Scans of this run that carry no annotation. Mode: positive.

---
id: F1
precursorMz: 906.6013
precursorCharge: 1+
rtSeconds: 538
peak_mz: [86.097,125.000,184.074]
ab: [95,42,999]

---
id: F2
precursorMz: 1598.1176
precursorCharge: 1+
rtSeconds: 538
peak_mz: [125.000,184.074,768.557,830.573]
ab: [36,999,21,25]

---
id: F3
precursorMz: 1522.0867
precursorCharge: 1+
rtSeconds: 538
peak_mz: [125.000,184.074,754.540]
ab: [32,999,20]

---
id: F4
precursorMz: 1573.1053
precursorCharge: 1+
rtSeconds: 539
peak_mz: [125.000,184.074,185.077]
ab: [34,999,64]

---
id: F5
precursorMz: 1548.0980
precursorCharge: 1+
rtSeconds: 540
peak_mz: [125.000,184.074,185.077,768.554,780.557]
ab: [31,999,38,24,27]

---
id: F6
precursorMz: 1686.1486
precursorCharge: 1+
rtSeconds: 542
peak_mz: [125.000,184.074]
ab: [37,999]

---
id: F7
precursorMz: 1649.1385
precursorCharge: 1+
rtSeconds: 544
peak_mz: [125.000,184.074,185.077]
ab: [45,999,53]

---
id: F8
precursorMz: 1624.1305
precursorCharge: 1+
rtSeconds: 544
peak_mz: [125.000,184.074,185.077]
ab: [41,999,42]

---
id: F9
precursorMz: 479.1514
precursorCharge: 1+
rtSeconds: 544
peak_mz: [97.011,479.152]
ab: [999,81]

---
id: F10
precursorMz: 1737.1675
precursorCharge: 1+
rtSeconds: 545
peak_mz: [125.000,184.074,185.077]
ab: [43,999,53]

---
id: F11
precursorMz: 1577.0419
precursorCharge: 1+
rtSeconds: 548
peak_mz: [109.102,117.070,119.086,121.101,131.086,133.101,135.117,147.117,184.074,185.076,337.274,385.273,647.504,648.508]
ab: [47,43,63,51,69,43,35,35,331,38,36,33,999,835]

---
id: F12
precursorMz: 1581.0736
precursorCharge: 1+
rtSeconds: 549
peak_mz: [125.000,184.074,185.077,792.554,793.559]
ab: [37,999,59,31,32]

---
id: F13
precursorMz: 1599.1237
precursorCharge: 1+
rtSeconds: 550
peak_mz: [125.000,184.074,185.077]
ab: [35,999,63]

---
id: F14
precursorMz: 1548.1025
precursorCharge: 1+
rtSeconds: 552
peak_mz: [125.000,184.074,756.554,792.555]
ab: [35,999,22,27]

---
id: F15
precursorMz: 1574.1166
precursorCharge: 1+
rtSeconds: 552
peak_mz: [125.000,184.074,185.077,818.570]
ab: [34,999,32,20]

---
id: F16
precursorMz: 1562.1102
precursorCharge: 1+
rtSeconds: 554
peak_mz: [125.000,184.074,185.077,781.558]
ab: [40,999,92,28]

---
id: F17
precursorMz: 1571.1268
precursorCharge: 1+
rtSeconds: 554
peak_mz: [125.000,184.074,185.077]
ab: [41,999,55]

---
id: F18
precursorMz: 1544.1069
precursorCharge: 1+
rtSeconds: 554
peak_mz: [125.000,184.074,764.560,780.558]
ab: [34,999,31,22]

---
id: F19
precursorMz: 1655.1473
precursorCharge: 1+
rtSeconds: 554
peak_mz: [125.000,184.074,185.077]
ab: [39,999,59]

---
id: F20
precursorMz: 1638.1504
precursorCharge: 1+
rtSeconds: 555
peak_mz: [125.000,184.074,185.077]
ab: [37,999,28]

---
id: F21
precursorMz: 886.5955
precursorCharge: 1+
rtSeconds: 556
peak_mz: [86.097,125.000,184.074]
ab: [75,35,999]

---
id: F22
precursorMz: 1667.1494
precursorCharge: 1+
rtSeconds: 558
peak_mz: [125.000,184.074,185.077]
ab: [40,999,60]

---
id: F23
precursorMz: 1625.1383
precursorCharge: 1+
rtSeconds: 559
peak_mz: [125.000,184.074,185.077]
ab: [39,999,55]

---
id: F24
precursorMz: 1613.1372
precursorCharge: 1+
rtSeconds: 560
peak_mz: [125.000,184.074,185.077,806.571,807.574]
ab: [41,999,56,31,33]

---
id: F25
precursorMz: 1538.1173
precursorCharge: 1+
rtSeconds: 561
peak_mz: [125.000,184.074,756.557,782.571]
ab: [34,999,26,26]

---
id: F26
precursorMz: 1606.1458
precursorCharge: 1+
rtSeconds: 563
peak_mz: [125.000,184.074,756.555,850.597]
ab: [34,999,35,40]

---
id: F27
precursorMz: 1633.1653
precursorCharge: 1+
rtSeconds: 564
peak_mz: [125.000,184.074,185.077,851.600]
ab: [37,999,57,22]

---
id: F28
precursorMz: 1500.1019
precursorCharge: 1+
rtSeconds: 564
peak_mz: [125.000,184.074,756.553]
ab: [31,999,24]

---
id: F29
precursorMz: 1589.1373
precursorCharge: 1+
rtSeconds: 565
peak_mz: [125.000,184.074,185.077]
ab: [35,999,60]

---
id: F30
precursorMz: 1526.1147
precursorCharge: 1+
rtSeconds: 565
peak_mz: [125.000,184.074,185.077,744.555]
ab: [34,999,58,21]

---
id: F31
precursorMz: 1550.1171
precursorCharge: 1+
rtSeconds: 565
peak_mz: [125.000,184.074,198.089]
ab: [35,999,23]

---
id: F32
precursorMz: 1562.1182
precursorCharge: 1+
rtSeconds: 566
peak_mz: [125.000,184.074,756.554,806.570]
ab: [34,999,27,32]

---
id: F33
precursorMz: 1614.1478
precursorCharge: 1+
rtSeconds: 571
peak_mz: [125.000,184.074,185.077]
ab: [35,999,41]

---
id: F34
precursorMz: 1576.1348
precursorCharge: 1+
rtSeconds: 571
peak_mz: [125.000,184.074,782.571,794.570]
ab: [35,999,22,27]

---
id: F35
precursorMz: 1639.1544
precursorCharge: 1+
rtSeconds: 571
peak_mz: [125.000,184.074,185.077]
ab: [41,999,57]

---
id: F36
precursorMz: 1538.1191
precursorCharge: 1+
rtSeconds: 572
peak_mz: [125.000,184.074,756.556,782.571]
ab: [33,999,34,30]

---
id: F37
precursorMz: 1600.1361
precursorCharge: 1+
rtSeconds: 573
peak_mz: [125.000,184.074,794.571,806.570]
ab: [35,999,32,33]

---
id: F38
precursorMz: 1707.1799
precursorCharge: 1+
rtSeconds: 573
peak_mz: [125.000,184.074,185.077,901.617]
ab: [41,999,50,21]

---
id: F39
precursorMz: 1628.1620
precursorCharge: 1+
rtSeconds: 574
peak_mz: [125.000,184.074,185.077,822.602]
ab: [35,999,50,28]

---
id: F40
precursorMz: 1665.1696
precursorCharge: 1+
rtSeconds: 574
peak_mz: [125.000,184.074,185.077,832.586,833.588]
ab: [40,999,52,31,31]

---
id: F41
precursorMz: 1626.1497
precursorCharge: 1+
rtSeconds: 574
peak_mz: [125.000,184.074,794.571,832.586]
ab: [36,999,27,24]

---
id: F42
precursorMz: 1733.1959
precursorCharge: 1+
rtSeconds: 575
peak_mz: [125.000,184.074,185.077,900.612]
ab: [41,999,50,21]

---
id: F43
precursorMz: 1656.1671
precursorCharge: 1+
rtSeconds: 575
peak_mz: [125.000,184.074,185.077,900.613]
ab: [36,999,27,24]

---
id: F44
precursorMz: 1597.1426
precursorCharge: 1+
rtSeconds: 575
peak_mz: [125.000,184.074,185.077]
ab: [40,999,55]

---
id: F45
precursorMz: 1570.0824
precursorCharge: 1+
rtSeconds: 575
peak_mz: [125.000,184.074,806.570]
ab: [33,999,47]

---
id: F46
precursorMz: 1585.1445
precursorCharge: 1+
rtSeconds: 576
peak_mz: [125.000,184.074,185.077]
ab: [37,999,54]

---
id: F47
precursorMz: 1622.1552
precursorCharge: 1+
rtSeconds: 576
peak_mz: [125.000,184.074,790.576]
ab: [39,999,35]

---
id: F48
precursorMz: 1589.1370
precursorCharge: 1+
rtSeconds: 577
peak_mz: [125.000,184.074,185.077]
ab: [35,999,59]

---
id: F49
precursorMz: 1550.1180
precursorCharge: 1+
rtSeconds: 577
peak_mz: [125.000,184.074,744.555,806.570]
ab: [36,999,27,30]

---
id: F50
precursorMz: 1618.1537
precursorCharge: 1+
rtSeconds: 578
peak_mz: [125.000,184.074,185.077,186.078,629.512,812.582]
ab: [42,999,170,103,36,26]

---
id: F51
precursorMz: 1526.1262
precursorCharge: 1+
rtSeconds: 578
peak_mz: [125.000,184.074,185.077]
ab: [36,999,61]

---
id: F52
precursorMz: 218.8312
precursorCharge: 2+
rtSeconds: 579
peak_mz: [59.834,60.931,60.934,76.635,109.274]
ab: [490,506,999,445,569]

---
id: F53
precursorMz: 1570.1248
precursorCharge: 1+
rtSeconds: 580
peak_mz: [125.000,184.074,764.561,806.572]
ab: [34,999,22,31]

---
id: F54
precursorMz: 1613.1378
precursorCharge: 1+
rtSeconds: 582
peak_mz: [125.000,184.074,185.077,806.571,807.575]
ab: [38,999,61,31,29]

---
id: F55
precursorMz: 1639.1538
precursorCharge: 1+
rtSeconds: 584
peak_mz: [125.000,184.074,185.077]
ab: [46,999,47]

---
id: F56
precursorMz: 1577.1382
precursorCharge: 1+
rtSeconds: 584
peak_mz: [125.000,184.074,185.077]
ab: [37,999,61]

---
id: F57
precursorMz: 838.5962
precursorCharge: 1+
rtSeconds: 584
peak_mz: [86.097,125.000,184.074]
ab: [67,28,999]

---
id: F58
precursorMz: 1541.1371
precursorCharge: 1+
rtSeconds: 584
peak_mz: [125.000,184.074,185.077,770.569,771.572]
ab: [33,999,64,41,38]

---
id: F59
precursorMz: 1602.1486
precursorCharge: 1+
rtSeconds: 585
peak_mz: [125.000,184.074,185.077,770.570,832.587]
ab: [36,999,22,27,26]

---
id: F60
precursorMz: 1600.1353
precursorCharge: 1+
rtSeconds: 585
peak_mz: [125.000,184.074,794.570,806.573]
ab: [33,999,26,28]

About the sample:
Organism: Danio rerio
Mass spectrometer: Thermo Q Exactive HF-X Orbitrap
Run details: genotype: wild type; time: 4 weeks; material: muscle; method: reversed phase C18, positive/negative switching, lipidomics; chromatography: Reversed phase; ACQUITY UPLC BEH C18 (100 x 2.1mm,1.7um)
Dataset: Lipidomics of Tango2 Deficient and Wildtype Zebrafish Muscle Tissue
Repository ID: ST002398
